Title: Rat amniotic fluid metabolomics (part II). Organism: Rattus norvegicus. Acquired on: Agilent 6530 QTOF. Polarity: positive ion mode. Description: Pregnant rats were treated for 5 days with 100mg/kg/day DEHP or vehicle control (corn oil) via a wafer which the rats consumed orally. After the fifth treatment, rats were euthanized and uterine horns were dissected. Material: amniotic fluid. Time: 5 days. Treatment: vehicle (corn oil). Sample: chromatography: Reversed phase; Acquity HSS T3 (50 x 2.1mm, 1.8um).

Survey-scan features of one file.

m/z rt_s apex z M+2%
868.688 1438 2.0e3 - -
469.365 1439 2.9e3 1 -
337.239 1439 1.7e3 - -
318.939 1439 2.0e3 - -
151.037 1439 1.9e3 - -
175.979 1440 1.7e3 - -
158.999 1441 2.1e3 - -
201.010 1441 1.9e3 - -
408.232 1441 3.0e3 2 -
380.252 1442 7.8e3 2 -
783.517 1442 6.0e3 1 57
401.765 1442 5.8e3 2 -
381.251 1442 4.5e3 2 -
756.541 1442 3.4e3 2 -
777.508 1442 3.3e3 - -
805.505 1442 3.1e3 1 54
778.527 1442 3.0e3 - -
408.236 1442 2.8e3 2 -
423.248 1442 2.1e3 - -
779.520 1442 2.0e3 - -
741.530 1442 2.0e3 1 -
856.519 1442 2.0e3 - -
400.254 1442 1.7e3 - -
830.556 1442 4.2e3 1 27
373.261 1442 4.0e3 2 -
494.686 1442 2.5e3 - -
790.538 1442 2.0e3 2 -
802.533 1442 2.0e3 1 -
855.519 1442 2.0e3 - -
788.032 1442 1.9e3 - -
814.541 1442 1.7e3 2 -
100.962 1443 2.9e3 - -
481.401 1444 2.7e3 - -
128.980 1444 2.0e3 - -
768.595 1445 4.6e3 1 -
437.359 1445 2.3e3 - -
463.269 1446 2.6e3 - -
796.510 1446 2.1e3 1 -
828.551 1446 2.1e3 1 -
437.724 1446 1.7e3 - -
318.951 1447 2.6e3 - -
309.207 1447 2.8e3 - -
211.935 1447 2.0e3 - -
337.234 1447 1.7e3 - -
146.958 1448 3.4e3 - -
309.211 1448 2.9e3 - -
155.128 1448 2.6e3 - -
286.931 1448 2.1e3 - -
868.689 1448 2.1e3 1 -
202.996 1448 1.8e3 - -
167.067 1449 5.5e3 - -
438.349 1449 2.5e3 - -
850.705 1450 2.5e3 - -
175.980 1450 1.7e3 - -
869.692 1450 1.7e3 - -
384.274 1450 6.8e3 2 -
481.402 1450 4.2e3 1 -
187.984 1450 4.2e3 - -
149.954 1450 1.7e3 - -
928.745 1451 7.1e3 1 14
729.588 1451 5.0e3 1 20
751.575 1451 2.8e3 1 39
136.063 1451 1.8e3 - -
168.015 1451 1.9e3 - -
493.230 1451 1.8e3 - -
295.195 1452 2.7e3 - -
429.366 1452 1.7e3 - -
696.576 1452 1.7e3 - -
469.366 1452 4.9e3 1 -
117.959 1452 2.3e3 - -
926.514 1452 1.9e3 1 -
485.361 1453 2.2e3 - -
824.596 1453 2.8e3 1 -
158.998 1453 2.4e3 - -
304.945 1454 2.8e3 - -
429.360 1454 1.8e3 - -
133.972 1454 1.8e3 - -
822.525 1454 2.7e3 1 -
401.759 1455 2.5e3 - -
789.543 1455 1.9e3 - -
414.252 1455 1.9e3 - -
178.950 1456 2.3e3 - -
311.133 1456 1.9e3 - -
812.502 1456 1.9e3 - -
422.762 1457 7.7e3 2 -
290.933 1457 2.3e3 - -
323.224 1457 1.8e3 - -
923.012 1457 1.7e3 - -
378.273 1457 2.0e3 2 -
384.338 1458 7.0e3 1 -
717.589 1458 2.7e3 1 -
855.735 1458 2.5e3 1 -
365.319 1458 6.8e3 1 -
383.331 1458 3.0e3 - -
304.944 1458 2.5e3 - -
739.575 1458 2.4e3 - -
309.212 1458 2.1e3 - -
366.322 1458 2.0e3 - -
696.581 1459 3.4e3 1 -
874.784 1459 1.9e3 - -
276.945 1459 1.7e3 - -
369.352 1459 1.7e3 - -
167.067 1459 5.1e3 - -
318.948 1459 2.3e3 - -
201.012 1459 2.0e3 - -
142.029 1459 1.9e3 - -
801.679 1459 1.8e3 - -
337.107 1459 1.8e3 - -
239.150 1459 1.7e3 - -
171.099 1459 1.7e3 - -
214.986 1460 2.6e3 - -
389.740 1460 2.1e3 - -
805.047 1460 1.7e3 - -
872.541 1461 4.9e3 1 -
862.513 1461 3.4e3 1 47
477.393 1461 2.2e3 - -
181.972 1461 1.8e3 - -
185.109 1461 5.6e3 - -
866.530 1461 3.0e3 1 -
290.935 1461 2.1e3 - -
361.170 1461 1.7e3 - -
419.750 1462 2.3e3 2 -
379.756 1462 2.4e3 2 -
405.314 1463 3.8e3 1 -
742.539 1463 2.5e3 1 -
538.523 1463 2.2e3 - -
520.509 1463 2.0e3 - -
422.291 1463 2.6e3 2 -
128.980 1463 2.4e3 - -
478.332 1464 4.3e3 1 -
838.511 1464 3.0e3 1 44
848.538 1464 3.9e3 1 -
463.753 1464 2.9e3 - -
842.524 1464 2.6e3 1 -
929.742 1465 2.4e3 - -
926.515 1465 1.7e3 1 -
309.210 1466 2.7e3 - -
709.553 1466 2.6e3 - -
170.988 1466 2.2e3 - -
149.955 1466 1.8e3 - -
64.016 1466 3.9e3 - -
272.948 1467 3.8e3 - -
463.262 1467 3.0e3 - -
402.748 1467 2.9e3 2 -
295.195 1467 2.9e3 - -
304.947 1467 2.6e3 - -
337.104 1467 1.9e3 - -
505.237 1468 2.7e3 - -
809.595 1468 2.3e3 - -
766.540 1468 2.2e3 1 -
891.724 1468 2.2e3 - -
826.621 1468 2.0e3 - -
847.679 1468 1.9e3 - -
181.969 1468 1.7e3 - -
831.574 1468 3.0e3 1 -
229.944 1468 2.6e3 - -
323.226 1468 2.0e3 - -
423.769 1469 5.8e3 2 -
127.980 1469 6.8e3 - -
168.014 1469 2.0e3 - -
128.980 1470 2.3e3 - -
451.374 1470 2.5e3 - -
144.977 1471 5.1e3 - -
881.738 1471 3.3e3 1 31
445.367 1471 3.2e3 - -
748.531 1472 7.5e3 1 -
411.770 1472 3.6e3 2 -
214.984 1472 2.8e3 - -
926.749 1472 2.4e3 - -
239.145 1472 1.7e3 - -
770.517 1472 2.4e3 1 -
201.015 1472 1.7e3 - -
133.971 1473 1.9e3 - -
290.934 1473 2.3e3 - -
202.997 1473 2.1e3 - -
151.036 1474 1.9e3 - -
97.970 1474 1.8e3 - -
191.022 1474 2.1e3 - -
286.931 1474 1.7e3 - -
142.032 1475 1.9e3 - -
304.261 1475 2.6e3 - -
846.757 1475 2.2e3 - -
805.545 1475 2.2e3 - -
821.580 1475 2.0e3 - -
386.281 1475 1.7e3 - -
784.587 1476 8.0e3 1 23
467.203 1476 3.1e3 - -
427.259 1476 2.5e3 2 -
767.576 1476 2.2e3 - -
830.575 1477 7.1e3 1 -
381.742 1477 4.9e3 2 -
752.601 1477 4.0e3 - -
740.558 1477 3.8e3 1 -
117.958 1477 2.5e3 - -
891.720 1477 2.0e3 - -
788.558 1477 7.0e3 1 -
808.587 1477 5.8e3 1 -
746.513 1477 5.4e3 - -
747.526 1477 3.3e3 - -
929.749 1477 2.5e3 - -
718.582 1477 2.4e3 - -
855.727 1477 2.1e3 - -
255.945 1477 2.0e3 - -
402.762 1477 1.8e3 - -
477.395 1478 3.9e3 - -
766.575 1478 3.9e3 - -
899.710 1478 2.2e3 - -
351.251 1478 2.1e3 - -
465.175 1478 2.0e3 - -
204.890 1478 1.9e3 - -
168.017 1478 1.9e3 - -
670.564 1478 1.8e3 - -
798.663 1478 6.2e3 - -
210.009 1478 2.0e3 - -
847.716 1478 1.9e3 - -
321.237 1478 1.8e3 - -
167.063 1479 5.5e3 - -
774.548 1479 5.1e3 1 23
792.596 1479 3.5e3 1 -
214.985 1479 2.5e3 - -
406.755 1479 2.2e3 - -
822.749 1479 1.7e3 - -
815.561 1480 4.1e3 - -
423.290 1480 1.9e3 - -
168.014 1480 1.8e3 - -
561.446 1480 1.7e3 - -
290.933 1480 2.3e3 - -
591.263 1480 1.8e3 - -
824.539 1481 7.5e3 1 -
395.749 1481 3.4e3 2 -
272.944 1481 2.8e3 - -
396.749 1481 1.8e3 - -
836.499 1481 2.0e3 - -
910.512 1481 1.8e3 1 -
451.742 1482 2.3e3 2 -
610.183 1483 3.4e3 1 43
615.139 1483 3.1e3 1 50
295.196 1483 2.6e3 - -
181.969 1483 1.7e3 - -
337.106 1483 1.7e3 - -
161.972 1484 2.5e3 - -
305.014 1484 2.4e3 - -
272.948 1485 3.5e3 - -
395.242 1485 3.2e3 - -
305.018 1485 2.4e3 - -
127.980 1485 6.3e3 - -
394.751 1485 4.8e3 1 -
750.545 1485 3.9e3 1 -
255.945 1485 1.7e3 - -
149.952 1485 1.7e3 - -
768.588 1486 3.3e3 1 23
403.773 1486 3.3e3 2 -
318.948 1486 2.1e3 - -
790.571 1486 5.0e3 1 -
146.961 1486 2.6e3 - -
378.748 1486 2.5e3 - -
711.555 1486 2.1e3 - -
337.109 1486 1.9e3 - -
286.930 1486 1.7e3 - -
463.263 1486 1.7e3 - -
398.285 1487 2.0e3 2 -
142.032 1487 2.0e3 - -
453.370 1487 2.9e3 1 -
379.245 1487 2.1e3 - -
136.063 1487 1.7e3 - -
117.958 1488 1.9e3 - -
451.750 1488 2.9e3 - -
883.653 1488 1.9e3 1 -
525.391 1489 4.0e3 1 -
478.330 1489 6.8e3 1 -
844.540 1489 4.3e3 1 -
464.750 1489 4.0e3 1 -
779.565 1489 3.8e3 1 -
339.186 1489 3.1e3 1 -
832.584 1489 2.8e3 - -
862.516 1489 2.5e3 1 61
408.756 1489 2.5e3 2 -
936.504 1489 2.4e3 1 39
834.533 1489 2.3e3 - -
780.056 1490 3.3e3 - -
766.573 1490 2.5e3 1 -
408.760 1490 2.1e3 2 -
459.737 1490 1.9e3 - -
128.979 1490 2.2e3 - -
463.268 1491 1.8e3 - -
146.958 1491 3.1e3 - -
191.021 1492 2.0e3 - -
899.713 1492 1.8e3 - -
386.288 1492 6.4e3 - -
755.604 1492 5.7e3 - -
733.622 1492 5.0e3 - -
295.196 1492 2.4e3 - -
229.942 1492 2.3e3 - -
734.614 1493 2.8e3 - -
415.763 1493 1.7e3 - -
816.588 1494 4.2e3 1 -
587.465 1494 3.4e3 1 -
794.605 1494 3.0e3 1 -
323.223 1494 1.7e3 - -
436.309 1494 1.7e3 - -
167.064 1494 5.5e3 - -
834.601 1494 5.2e3 1 19
170.991 1494 2.3e3 - -
411.292 1494 1.7e3 - -
856.585 1495 7.5e3 1 21
416.776 1495 2.5e3 - -
286.934 1495 1.9e3 - -
239.148 1495 1.7e3 - -
436.781 1495 5.7e3 2 -
175.980 1495 1.7e3 - -
290.932 1496 2.6e3 - -
391.759 1496 2.6e3 - -
505.237 1496 2.0e3 - -
744.558 1496 1.7e3 - -
100.963 1497 2.6e3 - -
711.552 1498 2.3e3 - -
318.949 1498 2.1e3 - -
181.971 1498 1.9e3 - -
202.996 1498 1.9e3 - -
861.669 1498 1.9e3 - -
383.368 1498 1.8e3 - -
403.755 1499 5.3e3 2 -
768.556 1499 4.2e3 1 26
790.541 1499 2.4e3 1 -
304.945 1499 2.2e3 - -
883.655 1499 2.1e3 - -
637.481 1500 3.8e3 1 -
890.540 1500 4.7e3 1 50
986.514 1500 2.1e3 1 -
740.564 1500 1.9e3 1 -
829.568 1500 1.8e3 2 -
900.573 1501 5.1e3 - -
506.362 1501 3.4e3 - -
901.564 1501 3.1e3 - -
894.553 1501 2.5e3 1 30
361.166 1501 2.2e3 - -
489.755 1501 2.2e3 2 -
740.555 1501 2.2e3 - -
476.756 1501 1.9e3 2 -
133.972 1501 1.7e3 - -
361.172 1501 1.7e3 - -
559.516 1502 2.7e3 1 -
295.195 1502 2.1e3 - -
305.017 1502 2.7e3 - -
178.950 1502 2.5e3 - -
395.223 1503 2.2e3 - -
178.952 1503 2.0e3 - -
171.099 1503 1.8e3 - -
588.534 1504 7.4e3 1 13
161.970 1504 2.6e3 - -
870.557 1504 1.8e3 1 -
337.167 1504 1.7e3 - -
613.481 1505 4.6e3 1 -
413.779 1505 4.2e3 2 -
876.573 1505 3.5e3 - -
866.543 1505 2.5e3 1 49
167.063 1506 5.1e3 - -
128.977 1506 2.2e3 - -
168.016 1506 2.0e3 - -
424.301 1506 2.0e3 - -
463.265 1506 1.9e3 - -
665.498 1506 3.3e3 1 -
286.933 1506 2.0e3 - -
477.756 1506 1.8e3 - -
854.723 1507 2.0e3 - -
117.954 1507 2.1e3 - -
239.147 1507 1.8e3 - -
178.952 1508 1.9e3 - -
323.228 1508 1.8e3 - -
167.065 1508 5.2e3 - -
170.989 1508 2.3e3 - -
133.971 1508 2.0e3 - -
86.959 1508 1.9e3 - -
100.962 1509 2.3e3 - -
202.997 1509 1.7e3 - -
429.369 1509 2.1e3 1 -
255.944 1509 1.8e3 - -
687.500 1510 7.4e3 1 -
370.750 1510 4.2e3 2 -
720.593 1510 4.4e3 1 -
395.758 1510 3.5e3 2 -
742.574 1510 3.4e3 1 -
702.549 1510 3.3e3 1 -
539.407 1510 3.1e3 1 -
752.559 1510 2.4e3 1 -
182.971 1511 4.1e3 - -
379.774 1511 3.9e3 2 -
866.728 1511 3.0e3 - -
711.553 1511 2.8e3 1 -
229.944 1511 2.6e3 - -
295.192 1511 2.4e3 - -
925.725 1511 6.2e3 - -
290.932 1511 2.3e3 - -
167.068 1512 5.3e3 - -
865.725 1512 5.0e3 - -
128.980 1512 2.2e3 - -
117.957 1512 2.2e3 - -
926.731 1513 4.1e3 - -
170.991 1513 2.0e3 - -
407.757 1514 6.9e3 2 -
